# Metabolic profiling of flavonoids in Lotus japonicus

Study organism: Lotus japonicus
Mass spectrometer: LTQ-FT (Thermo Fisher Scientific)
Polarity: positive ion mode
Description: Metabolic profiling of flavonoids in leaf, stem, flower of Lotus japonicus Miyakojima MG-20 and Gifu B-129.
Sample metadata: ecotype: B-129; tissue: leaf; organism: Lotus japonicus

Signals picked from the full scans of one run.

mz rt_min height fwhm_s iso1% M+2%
271.185 47.40 3.6e4 14 - -
609.269 47.40 2.0e4 7 - -
771.405 47.46 8.7e4 12 39 11
866.407 47.46 4.0e4 10 49 -
982.510 47.52 6.7e4 9 100 -
252.218 47.55 6.7e4 18 - -
261.132 47.55 3.9e4 8 - -
609.269 47.55 2.0e4 28 - -
271.185 47.60 3.9e4 13 - -
810.894 47.63 2.1e4 209 - -
769.389 47.64 3.5e4 16 - -
272.192 47.69 9.1e4 7 - -
271.185 47.77 3.7e4 4 - -
250.210 47.80 4.8e4 6 - -
284.208 47.82 2.8e4 29 - -
261.132 47.83 3.8e4 33 - -
252.218 47.90 6.9e4 15 - -
272.192 47.92 9.8e4 16 10 -
295.268 47.99 4.6e4 7 - -
271.185 47.99 3.8e4 13 - -
252.218 48.00 7.0e4 14 - -
674.378 48.02 2.4e4 9 - -
469.356 48.07 1.2e5 320 34 -
811.422 48.07 9.2e4 600 - -
250.210 48.08 5.0e4 11 - -
261.132 48.15 4.1e4 4 - -
517.136 48.18 4.6e4 10 25 -
376.034 48.18 3.2e4 8 - -
805.296 48.19 3.5e4 10 40 -
272.192 48.22 8.8e4 4 9 -
295.268 48.24 4.6e4 20 - -
250.210 48.24 4.6e4 7 - -
252.218 48.25 6.3e4 21 - -
272.192 48.27 9.5e4 16 - -
378.031 48.30 3.1e4 46 - -
791.371 48.32 3.0e4 10 40 -
786.416 48.32 2.9e4 9 34 -
261.132 48.42 4.0e4 26 - -
271.186 48.42 3.8e4 29 - -
376.034 48.47 3.4e4 75 - -
267.237 48.47 3.2e4 5 - -
284.208 48.47 2.6e4 66 - -
250.210 48.49 4.8e4 14 - -
271.185 48.55 3.9e4 9 - -
250.210 48.56 4.7e4 10 - -
272.192 48.63 9.7e4 8 - -
305.158 48.63 3.4e4 29 - -
831.463 48.66 2.0e4 7 40 -
250.210 48.72 4.6e4 4 - -
252.218 48.74 6.8e4 18 15 -
295.269 48.74 4.4e4 7 - -
295.268 48.79 4.6e4 18 - -
250.210 48.80 4.7e4 11 - -
271.185 48.80 3.8e4 7 - -
305.158 48.83 3.4e4 17 - -
378.031 48.89 3.0e4 22 - -
252.218 48.93 6.2e4 12 - -
261.132 48.94 4.0e4 15 - -
971.402 48.95 2.2e4 11 58 -
250.210 49.02 4.3e4 6 - -
543.150 49.03 4.9e4 10 30 -
538.194 49.05 5.7e4 11 22 -
252.218 49.06 6.6e4 7 - -
378.031 49.06 3.0e4 8 - -
271.185 49.08 3.9e4 7 - -
261.132 49.08 3.7e4 7 - -
250.210 49.09 5.0e4 7 - -
252.218 49.14 6.6e4 8 - -
378.031 49.16 2.9e4 4 - -
540.615 49.17 4.8e4 235 - -
305.158 49.19 3.5e4 26 - -
250.210 49.23 4.8e4 10 - -
377.043 49.27 1.1e5 193 - -
261.132 49.27 4.2e4 8 - -
378.031 49.27 2.9e4 10 - -
421.209 49.27 2.2e4 11 - -
443.191 49.28 2.6e4 11 - -
438.235 49.30 2.5e4 10 14 -
272.192 49.31 9.6e4 23 - -
252.218 49.31 6.3e4 16 - -
295.268 49.31 4.5e4 13 - -
633.295 49.34 6.3e4 14 34 -
295.268 49.36 3.9e4 4 - -
271.185 49.36 3.8e4 8 - -
378.031 49.42 3.1e4 21 - -
692.389 49.47 2.6e4 11 33 -
609.269 49.47 2.3e4 99 - -
252.218 49.51 6.1e4 6 - -
250.210 49.53 5.5e4 11 - -
271.185 49.53 4.0e4 12 - -
272.192 49.56 9.9e4 5 - -
252.218 49.58 5.8e4 6 - -
261.132 49.59 4.1e4 14 - -
376.034 49.61 3.3e4 32 - -
630.309 49.61 2.9e4 8 27 -
272.192 49.63 9.6e4 18 - -
284.208 49.65 2.5e4 32 - -
295.268 49.69 4.4e4 10 - -
811.924 49.70 3.4e4 382 - -
378.031 49.73 3.0e4 8 - -
295.268 49.75 4.6e4 6 - -
344.229 49.75 2.0e4 26 - -
252.218 49.83 6.1e4 13 - -
271.185 49.83 4.0e4 11 - -
295.268 49.89 4.0e4 6 - -
271.185 49.89 3.9e4 6 - -
382.031 49.91 2.3e4 263 - -
250.210 49.94 5.2e4 19 8 -
540.949 49.94 4.1e4 302 - -
295.269 49.96 4.4e4 7 - -
261.132 49.96 4.2e4 8 9 -
272.192 49.97 9.5e4 8 8 -
349.185 49.97 2.0e4 39 - -
252.218 49.98 6.0e4 3 - -
917.464 49.98 4.3e4 8 41 -
271.186 49.98 3.9e4 4 - -
391.286 50.05 7.5e4 7 22 -
282.280 50.06 6.4e4 3 - -
283.176 50.06 2.8e4 7 - -
335.031 50.08 5.7e4 5 - -
356.068 50.08 2.0e4 7 - -
432.140 50.10 3.3e4 16 - -
338.344 50.11 3.8e4 6 - -
563.555 50.11 3.3e4 4 - -
256.265 50.11 2.2e4 5 - -
607.269 50.13 6.9e4 15 32 -
507.429 50.13 3.4e4 14 - -
711.568 50.13 3.1e4 14 - -
515.395 50.13 3.1e4 13 - -
540.952 50.13 2.5e4 12 - -
661.492 50.13 2.5e4 13 - -
728.594 50.13 2.3e4 14 - -
287.163 50.13 2.1e4 13 - -
755.594 50.13 2.0e4 14 - -
582.499 50.13 2.0e4 15 - -
262.130 50.14 2.2e4 16 - -
378.032 50.16 3.8e4 6 - -
376.035 50.16 3.8e4 11 - -
284.112 50.17 4.8e4 12 - -
559.422 50.17 4.8e4 13 36 -
719.533 50.17 3.6e4 12 - -
791.592 50.17 3.4e4 12 51 -
501.380 50.17 3.2e4 12 - -
595.482 50.17 3.0e4 14 - -
647.455 50.17 2.3e4 11 - -
449.387 50.17 2.3e4 14 - -
697.551 50.17 2.1e4 9 - -
810.421 50.19 8.6e4 10 81 -
529.411 50.19 6.7e4 13 37 -
617.464 50.19 6.7e4 9 29 -
587.454 50.19 6.5e4 12 37 -
675.508 50.19 5.7e4 13 41 -
733.549 50.19 5.2e4 12 37 -
645.496 50.19 5.1e4 12 40 -
631.481 50.19 4.9e4 13 34 -
573.438 50.19 4.6e4 12 32 -
471.369 50.19 4.4e4 13 - -
689.524 50.19 3.9e4 13 51 -
703.538 50.19 3.5e4 12 - -
691.481 50.19 3.5e4 11 - -
300.086 50.19 3.4e4 9 - -
1123.688 50.19 3.3e4 9 - -
749.523 50.19 3.2e4 11 - -
633.439 50.19 2.9e4 12 - -
777.576 50.19 2.8e4 13 - -
575.396 50.19 2.7e4 11 - -
670.552 50.19 2.7e4 13 - -
835.619 50.19 2.5e4 12 - -
545.385 50.19 2.5e4 8 - -
540.616 50.19 2.5e4 10 - -
849.633 50.19 2.4e4 12 - -
661.469 50.19 2.3e4 9 - -
282.096 50.22 2.9e4 11 - -
603.428 50.22 2.8e4 12 - -
747.566 50.22 2.7e4 13 - -
705.497 50.22 2.4e4 11 - -
1039.415 50.22 2.3e4 8 - -
298.070 50.22 2.2e4 10 - -
639.510 50.22 2.1e4 15 - -
311.996 50.22 2.0e4 10 - -
309.999 50.23 7.3e4 7 - -
1101.703 50.23 4.7e4 6 - -
565.471 50.23 4.0e4 13 - -
653.525 50.23 3.8e4 12 40 -
623.514 50.23 3.8e4 13 48 -
609.498 50.23 2.9e4 13 - -
667.540 50.23 2.7e4 13 - -
681.557 50.23 2.6e4 12 - -
769.610 50.23 2.5e4 14 - -
761.582 50.23 2.4e4 12 - -
551.456 50.23 2.3e4 14 - -
807.567 50.23 2.2e4 10 - -
537.440 50.23 2.1e4 14 - -
308.002 50.25 7.0e4 10 - -
725.582 50.25 2.7e4 13 - -
334.188 50.25 2.4e4 11 - -
609.291 50.42 5.9e4 9 17 -
431.139 50.42 4.8e4 16 11 -
380.037 50.42 4.6e4 16 - -
260.115 50.42 3.9e4 11 - -
334.189 50.43 4.4e4 13 - -
380.042 50.45 3.5e4 12 - -
609.284 50.52 3.7e4 9 - -
380.034 50.52 2.8e4 9 - -
308.005 50.53 2.3e4 22 - -
260.114 50.66 4.2e4 9 12 -
540.617 50.87 2.4e4 14 82 -
260.114 50.89 4.2e4 7 - -
380.034 50.91 2.6e4 20 - -
378.042 50.95 1.2e5 9 - -
380.040 50.95 3.9e4 9 - -
378.046 51.12 1.2e5 10 - -
380.044 51.12 4.2e4 10 - -
308.002 51.17 8.1e4 6 - -
311.996 51.21 2.1e4 11 - -
378.036 51.22 1.1e5 8 - -
309.999 51.22 7.8e4 4 - -
818.985 51.22 7.7e4 10 - -
812.993 51.22 5.7e4 9 - -
674.133 51.22 5.5e4 8 - -
380.035 51.22 4.3e4 25 - -
540.618 51.22 2.2e4 11 - -
531.278 51.24 7.9e4 13 - -
813.028 51.28 4.3e4 10 - -
378.036 51.32 9.6e4 6 - -
309.999 51.32 7.3e4 4 17 -
376.039 51.35 1.0e5 4 - -
531.279 51.37 9.7e4 12 - -
609.269 51.37 2.7e4 11 38 -
308.002 51.38 1.2e5 10 11 91
533.277 51.38 4.2e4 12 - -
311.996 51.38 3.8e4 11 - -
260.114 51.38 3.2e4 12 - -
540.616 51.38 2.0e4 6 - -
810.393 51.44 2.3e4 5 - -
810.475 51.48 8.0e4 7 - -
378.041 51.55 9.0e4 8 - -
810.895 51.57 2.3e4 41 - -
376.041 51.59 1.0e5 32 - -
609.270 51.59 3.1e4 23 - -
1101.700 51.61 6.1e4 7 - -
814.966 51.61 2.5e4 18 32 -
309.999 51.65 1.1e5 16 - -
820.995 51.65 4.1e4 6 - -
260.114 51.65 2.1e4 19 - -
841.883 51.65 2.0e4 21 - -
479.993 51.69 3.8e4 26 - -
812.996 51.71 1.3e5 14 32 -
817.995 51.71 9.8e4 27 - -
815.998 51.71 9.3e4 27 - -
814.967 51.71 2.3e4 14 - -
675.138 51.71 2.1e4 9 - -
816.964 51.71 2.1e4 7 - -
611.292 51.72 3.0e4 14 - -
625.279 51.72 2.1e4 7 - -
480.978 51.77 2.1e4 27 - -
842.382 51.83 2.3e4 21 59 -
810.393 51.84 2.6e4 6 36 -
814.000 51.86 3.8e4 7 - -
308.002 51.87 1.2e5 20 - -
672.140 51.87 5.5e4 13 - -
676.132 51.87 4.0e4 17 - -
484.982 51.87 3.3e4 27 - -
483.988 51.87 2.4e4 12 - -
841.887 51.87 2.1e4 10 - -
304.643 51.87 2.1e4 13 - -
380.035 51.89 2.6e4 12 - -
310.000 51.96 1.1e5 18 - -
814.007 51.96 3.4e4 22 - -
1101.697 51.98 4.8e4 4 - -
810.389 51.98 2.4e4 4 - -
814.962 51.98 2.3e4 5 19 101
479.993 52.03 3.5e4 5 - -
811.450 52.05 1.2e5 9 - -
304.643 52.07 2.0e4 12 - -
308.005 52.09 8.7e4 8 5 98
480.002 52.13 3.0e4 16 - -
312.001 52.13 2.4e4 13 - -
308.003 52.14 1.2e5 12 4 -
812.999 52.14 1.1e5 8 - -
531.281 52.14 9.2e4 17 - -
481.990 52.14 4.8e4 15 - -
1101.712 52.14 4.6e4 5 - -
533.278 52.14 4.1e4 13 - -
479.993 52.14 3.7e4 11 - -
484.982 52.14 3.1e4 15 - -
610.310 52.22 1.1e5 9 - -
810.389 52.25 2.4e4 7 - -
818.031 52.26 5.3e4 8 - -
674.161 52.26 4.4e4 7 - -
821.003 52.29 4.1e4 7 - -
810.395 52.32 2.4e4 12 41 -
482.982 52.34 8.7e4 9 - -
1101.703 52.34 7.5e4 5 58 23
309.999 52.39 1.2e5 7 - -
531.280 52.42 1.0e5 6 - -
378.038 52.42 8.5e4 6 - -
820.987 52.42 5.0e4 13 - -
811.926 52.42 4.9e4 20 - -
380.034 52.42 2.6e4 13 17 -
308.002 52.44 1.2e5 9 10 -
376.040 52.44 8.5e4 10 - -
674.136 52.44 7.6e4 12 28 -
533.278 52.44 4.4e4 6 28 -
311.997 52.44 3.8e4 6 12 -
304.643 52.44 2.3e4 18 35 -
540.617 52.44 2.1e4 4 - -
810.390 52.50 2.7e4 3 79 -
309.998 52.51 3.8e4 3 - -
813.999 52.53 3.7e4 5 - -
609.315 52.56 4.8e4 7 - -
820.013 52.59 3.4e4 14 - -
484.989 52.59 2.3e4 12 - -
810.392 52.65 2.3e4 7 - -
814.965 52.65 2.0e4 6 - -
484.997 52.66 2.8e4 13 - -
531.289 52.69 8.5e4 9 - -
308.007 52.69 8.1e4 6 - -
378.045 52.69 7.4e4 9 - -
376.048 52.69 7.3e4 6 - -
481.998 52.69 4.8e4 9 - -
533.292 52.69 3.4e4 6 - -
821.040 52.71 2.8e4 7 - -
308.002 52.75 8.2e4 7 18 106
378.037 52.75 5.8e4 5 - -
814.000 52.75 3.7e4 5 - -
609.269 52.75 2.8e4 6 - -
531.279 52.77 9.6e4 6 30 -
481.990 52.77 4.7e4 6 - -
304.643 52.77 2.1e4 30 - -
540.617 52.78 2.1e4 14 - -
821.001 52.82 4.6e4 9 - -
810.903 52.82 2.2e4 7 - -
308.003 52.84 1.2e5 6 - -
479.993 52.86 3.7e4 4 - -
484.981 52.86 3.5e4 21 - -
841.384 52.86 2.8e4 22 89 -
812.992 52.88 9.0e4 8 - -
810.390 52.88 2.6e4 8 68 -
625.287 52.92 2.0e4 9 - -
818.983 52.93 1.2e5 8 - -
820.980 52.93 3.5e4 8 - -
812.998 52.95 1.2e5 15 - -
309.999 52.95 1.1e5 6 - -
531.282 52.95 9.4e4 17 - -
674.140 52.95 7.8e4 6 - -
820.987 52.95 5.5e4 22 - -
481.992 52.95 5.3e4 12 - -
676.137 52.95 3.9e4 12 - -
378.038 52.97 8.3e4 6 - -
376.041 52.97 8.2e4 6 - -
311.997 52.97 3.9e4 13 - -
811.925 52.98 4.7e4 31 - -
811.421 53.02 1.3e5 17 - -
531.278 53.02 9.5e4 23 - -
309.999 53.04 1.1e5 4 - -
821.000 53.04 4.4e4 10 - -
380.035 53.04 2.5e4 13 - -
841.379 53.12 3.0e4 13 - -
810.392 53.12 2.5e4 14 - -
922.921 53.12 2.0e4 18 - -
812.993 53.13 1.1e5 9 - -
1101.698 53.13 7.2e4 9 61 21
820.982 53.13 5.1e4 9 - -
308.002 53.15 1.2e5 10 - -
674.133 53.15 7.5e4 6 - -
672.137 53.15 5.3e4 27 - -
821.002 53.18 4.1e4 7 - -
609.272 53.18 2.9e4 19 - -
924.919 53.22 2.1e4 35 36 -
812.996 53.26 1.1e5 9 - -
533.277 53.26 4.2e4 28 - -
484.981 53.26 3.2e4 9 - -
810.392 53.27 2.4e4 7 83 -
672.137 53.29 5.4e4 9 - -
674.135 53.30 7.1e4 9 - -
311.996 53.30 3.7e4 12 - -
308.004 53.32 1.2e5 16 - -
309.999 53.32 1.2e5 7 - -
820.984 53.32 5.3e4 7 - -
481.990 53.32 5.2e4 23 - -
611.291 53.32 2.8e4 8 - -
304.643 53.32 2.1e4 23 - -
310.001 53.41 1.0e5 9 8 30
482.983 53.44 1.3e5 6 17 -
812.996 53.44 1.2e5 4 - -
308.002 53.44 1.0e5 5 - -
531.278 53.44 9.7e4 4 - -
674.134 53.44 7.3e4 4 31 -
376.040 53.44 6.4e4 6 - -
672.136 53.44 5.0e4 6 - -
820.985 53.44 5.0e4 4 - -
481.989 53.44 4.4e4 5 - -
533.276 53.44 4.1e4 4 - -
811.924 53.44 3.8e4 4 - -
479.992 53.44 3.2e4 5 - -
625.279 53.44 2.3e4 4 - -
810.393 53.51 2.6e4 8 83 -
308.002 53.53 7.8e4 4 16 -
1102.705 53.53 5.0e4 4 - -
